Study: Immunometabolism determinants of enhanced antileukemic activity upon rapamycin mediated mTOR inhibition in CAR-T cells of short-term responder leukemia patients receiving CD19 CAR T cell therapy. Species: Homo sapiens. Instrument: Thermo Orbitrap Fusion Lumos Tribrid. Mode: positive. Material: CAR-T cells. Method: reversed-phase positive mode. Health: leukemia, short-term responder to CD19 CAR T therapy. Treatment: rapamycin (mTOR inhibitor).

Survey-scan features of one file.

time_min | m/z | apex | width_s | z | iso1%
1.66 | 102.9703 | 4.6e5 | 19 | - | -
1.66 | 144.9611 | 4.1e5 | 18 | - | -
1.66 | 375.0954 | 3.9e5 | 36 | - | -
1.66 | 498.9587 | 3.3e5 | 5 | - | -
1.67 | 137.1325 | 6.8e5 | 23 | - | -
1.67 | 174.1489 | 4.3e5 | 5 | - | -
1.67 | 227.2191 | 3.8e5 | 34 | - | -
1.68 | 287.1833 | 1.5e6 | 4 | - | -
1.68 | 664.1159 | 1.1e6 | 4 | 1 | 25
1.68 | 269.1726 | 9.6e5 | 4 | - | -
1.68 | 262.1286 | 7.9e5 | 4 | 1 | 11
1.68 | 207.9664 | 5.6e5 | 4 | - | -
1.69 | 252.1682 | 1.9e6 | 4 | 1 | 15
1.69 | 224.1734 | 1.9e6 | 5 | 1 | 13
1.69 | 332.5618 | 1.5e6 | 5 | 2 | 24
1.69 | 101.0031 | 1.5e6 | 3 | - | -
1.69 | 280.1390 | 1.2e6 | 4 | - | -
1.69 | 242.1840 | 7.4e5 | 4 | - | -
1.69 | 190.9638 | 6.5e5 | 4 | - | -
1.69 | 158.1176 | 6.0e5 | 3 | - | -
1.69 | 152.0706 | 5.8e5 | 5 | - | -
1.69 | 169.0355 | 5.2e5 | 3 | - | -
1.69 | 159.0138 | 4.8e5 | 4 | - | -
1.69 | 178.9460 | 3.9e5 | 3 | - | -
1.69 | 157.0352 | 3.4e5 | 3 | - | -
1.70 | 233.9823 | 1.7e6 | 3 | - | -
1.70 | 128.9507 | 1.3e6 | 5 | - | -
1.70 | 170.9767 | 9.2e5 | 5 | - | -
1.70 | 174.9915 | 6.4e5 | 4 | - | -
1.70 | 189.9560 | 5.8e5 | 4 | - | -
1.70 | 331.9591 | 3.5e5 | 3 | - | -
1.70 | 104.0528 | 3.5e5 | 3 | - | -
1.70 | 142.9818 | 3.2e5 | 3 | - | -
1.70 | 161.9610 | 3.1e5 | 4 | - | -
1.71 | 349.0542 | 1.6e6 | 7 | 1 | 13
1.71 | 116.9662 | 1.0e6 | 9 | - | -
1.71 | 159.0277 | 9.5e5 | 3 | - | -
1.71 | 140.9871 | 6.8e5 | 4 | - | -
1.71 | 315.0191 | 6.7e5 | 3 | - | -
1.71 | 230.9827 | 6.3e5 | 4 | - | -
1.71 | 242.9979 | 4.6e5 | 4 | - | -
1.71 | 135.0029 | 4.5e5 | 4 | - | -
1.71 | 386.0470 | 4.4e5 | 6 | - | -
1.71 | 163.1230 | 3.9e5 | 5 | - | -
1.71 | 188.9874 | 3.7e5 | 4 | - | -
1.71 | 198.1576 | 3.3e5 | 4 | - | -
1.71 | 205.0287 | 2.8e5 | 3 | - | -
1.72 | 130.9664 | 7.4e5 | 8 | - | -
1.72 | 125.9863 | 6.3e5 | 16 | - | -
1.72 | 322.9643 | 3.7e5 | 4 | - | -
1.73 | 132.0365 | 3.6e5 | 2 | - | -
1.74 | 340.0024 | 1.4e6 | 4 | 1 | 11
1.74 | 121.0395 | 6.4e5 | 2 | - | -
1.74 | 371.0361 | 3.4e5 | 6 | - | -
1.75 | 131.0307 | 1.4e6 | 2 | - | -
1.75 | 141.0151 | 1.3e6 | 2 | - | -
1.75 | 269.2486 | 4.9e5 | 154 | - | -
1.76 | 139.0502 | 8.8e5 | 3 | - | -
1.77 | 113.0202 | 6.8e5 | 3 | - | -
1.77 | 123.0804 | 6.1e5 | 48 | - | -
1.77 | 303.9581 | 6.0e5 | 12 | - | -
1.77 | 114.0264 | 3.0e5 | 3 | - | -
1.77 | 313.9871 | 2.9e5 | 8 | - | -
1.78 | 292.0055 | 2.1e6 | 8 | 1 | 11
1.78 | 151.0539 | 1.5e6 | 6 | - | -
1.78 | 235.0154 | 1.4e6 | 7 | - | -
1.78 | 160.0320 | 1.2e6 | 6 | - | -
1.78 | 437.0753 | 8.7e5 | 6 | 1 | 14
1.78 | 133.0433 | 7.9e5 | 6 | - | -
1.78 | 314.0591 | 7.4e5 | 5 | 2 | 27
1.78 | 431.0583 | 7.3e5 | 6 | - | -
1.78 | 194.1176 | 6.2e5 | 23 | - | -
1.78 | 147.5254 | 6.1e5 | 7 | - | -
1.78 | 295.0365 | 5.1e5 | 6 | - | -
1.78 | 265.0343 | 4.6e5 | 9 | 1 | 19
1.78 | 627.1101 | 4.3e5 | 5 | - | -
1.78 | 444.0277 | 4.1e5 | 6 | - | -
1.78 | 459.0100 | 3.7e5 | 8 | 1 | 30
1.78 | 112.0139 | 3.5e5 | 6 | - | -
1.78 | 414.0871 | 3.4e5 | 5 | - | -
1.79 | 142.0214 | 5.3e5 | 6 | - | -
1.79 | 129.0182 | 4.0e5 | 7 | - | -
1.79 | 445.0165 | 3.6e5 | 5 | - | -
1.80 | 437.0281 | 1.7e6 | 6 | 1 | 18
1.80 | 218.0353 | 1.5e6 | 6 | - | -
1.80 | 216.0329 | 1.3e6 | 6 | - | -
1.80 | 130.0245 | 8.9e5 | 6 | - | -
1.80 | 449.0316 | 6.0e5 | 6 | 1 | 15
1.80 | 213.0797 | 5.1e5 | 6 | - | -
1.80 | 150.0477 | 4.2e5 | 6 | - | -
1.80 | 543.9998 | 3.8e5 | 6 | - | -
1.80 | 411.0683 | 3.2e5 | 5 | - | -
1.81 | 402.0330 | 2.1e6 | 6 | 1 | 13
1.81 | 241.0234 | 2.0e6 | 9 | 1 | 5
1.81 | 118.0862 | 1.5e6 | 8 | - | -
1.81 | 215.0162 | 1.5e6 | 6 | 1 | 8
1.81 | 140.0089 | 1.1e6 | 6 | - | -
1.81 | 417.0696 | 7.2e5 | 5 | - | -
1.81 | 424.0152 | 6.2e5 | 6 | 1 | 14
1.81 | 223.9916 | 5.2e5 | 8 | - | -
